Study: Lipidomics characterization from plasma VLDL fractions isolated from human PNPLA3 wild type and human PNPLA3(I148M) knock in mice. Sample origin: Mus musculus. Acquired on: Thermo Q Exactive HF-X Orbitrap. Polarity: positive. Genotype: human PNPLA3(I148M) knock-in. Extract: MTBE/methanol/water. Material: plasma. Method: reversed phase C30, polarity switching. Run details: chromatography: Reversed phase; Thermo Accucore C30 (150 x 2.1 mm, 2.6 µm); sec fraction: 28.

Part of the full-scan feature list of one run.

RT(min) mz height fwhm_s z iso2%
14.22 685.435 3.2e5 4 - -
14.22 211.192 3.0e5 5 - -
14.22 679.575 2.7e5 7 - -
14.22 226.175 2.3e5 4 - -
14.22 336.311 2.2e5 10 - -
14.22 411.351 2.0e5 6 - -
14.24 814.537 4.4e5 6 1 -
14.24 615.487 3.4e5 21 - -
14.24 336.326 2.0e5 8 - -
14.25 839.628 4.9e5 18 - -
14.25 810.093 4.9e5 6 - -
14.25 521.505 4.1e5 19 - -
14.27 562.520 1.1e6 6 1 -
14.27 702.542 9.1e5 9 1 -
14.27 796.584 8.6e5 7 2 -
14.27 634.541 3.9e5 5 - -
14.27 628.500 2.8e5 22 - -
14.27 254.124 1.9e5 11 - -
14.28 831.080 3.8e5 10 - -
14.30 848.559 1.1e6 10 - -
14.30 829.574 8.4e5 10 2 -
14.30 810.743 7.1e5 5 - -
14.30 809.756 3.2e5 8 - -
14.30 719.651 2.4e5 12 - -
14.31 811.009 6.3e5 7 1 -
14.31 820.622 5.1e5 11 - -
14.31 811.770 4.3e5 7 - -
14.31 823.598 3.9e5 12 - -
14.31 331.173 3.1e5 25 - -
14.31 242.035 2.4e5 22 - -
14.33 424.778 1.2e6 11 2 -
14.33 811.018 7.6e5 7 1 -
14.33 810.163 6.8e5 8 1 -
14.33 629.551 6.1e5 5 - -
14.33 224.947 5.3e5 11 - -
14.33 811.464 4.9e5 9 - -
14.33 436.358 4.3e5 19 - -
14.33 969.571 4.1e5 10 - -
14.33 803.711 2.5e5 11 - -
14.34 854.639 9.1e5 10 1 -
14.34 849.561 5.8e5 8 - -
14.34 894.553 5.5e5 12 - -
14.34 257.124 2.7e5 20 - -
14.34 277.239 2.4e5 12 - -
14.34 360.180 1.9e5 9 - -
14.34 205.075 1.9e5 10 - -
14.36 770.607 8.9e5 13 1 -
14.36 823.095 7.8e5 7 - -
14.36 889.580 4.4e5 5 - -
14.36 948.642 3.5e5 12 - -
14.36 832.631 3.2e5 11 - -
14.36 688.522 2.9e5 22 - -
14.37 900.572 6.7e5 11 1 -
14.37 208.039 3.9e5 12 - -
14.37 968.559 3.4e5 12 - -
14.37 482.807 3.0e5 7 - -
14.37 333.188 2.7e5 12 - -
14.37 203.399 2.7e5 9 - -
14.37 271.227 1.8e5 9 - -
14.37 359.167 1.8e5 4 - -
14.38 796.622 6.1e5 17 1 -
14.38 862.632 3.3e5 13 - -
14.38 679.635 2.2e5 5 - -
14.40 718.538 8.4e5 8 1 -
14.40 537.536 4.6e5 10 - -
14.40 750.545 4.4e5 10 - -
14.40 206.103 2.9e5 6 - -
14.40 337.104 2.6e5 6 - -
14.40 211.192 2.4e5 5 - -
14.40 279.218 2.4e5 4 - -
14.40 319.173 2.4e5 7 - -
14.40 253.141 2.3e5 8 - -
14.40 251.112 1.8e5 5 - -
14.41 745.658 7.1e5 8 - -
14.41 327.250 4.3e5 5 - -
14.41 704.634 4.0e5 8 - -
14.41 549.536 3.5e5 7 - -
14.41 367.325 3.4e5 7 - -
14.41 223.155 3.3e5 11 - -
14.41 729.659 3.0e5 7 - -
14.41 752.521 2.8e5 9 - -
14.41 202.144 2.7e5 8 - -
14.41 236.187 2.4e5 7 - -
14.41 408.309 2.3e5 5 - -
14.41 371.277 2.2e5 5 - -
14.41 250.178 2.1e5 5 - -
14.41 679.576 2.0e5 6 - -
14.41 208.119 2.0e5 6 - -
14.41 227.150 1.9e5 4 - -
14.43 848.617 9.9e5 11 - -
14.43 1068.945 8.1e5 6 1 -
14.43 512.416 5.8e5 11 - -
14.43 343.173 5.1e5 9 - -
14.43 253.166 4.1e5 11 - -
14.43 261.110 3.7e5 11 - -
14.43 211.133 3.6e5 9 - -
14.43 333.300 2.4e5 5 - -
14.43 303.179 2.4e5 8 - -
14.43 277.128 2.2e5 6 - -
14.43 281.197 1.9e5 4 - -
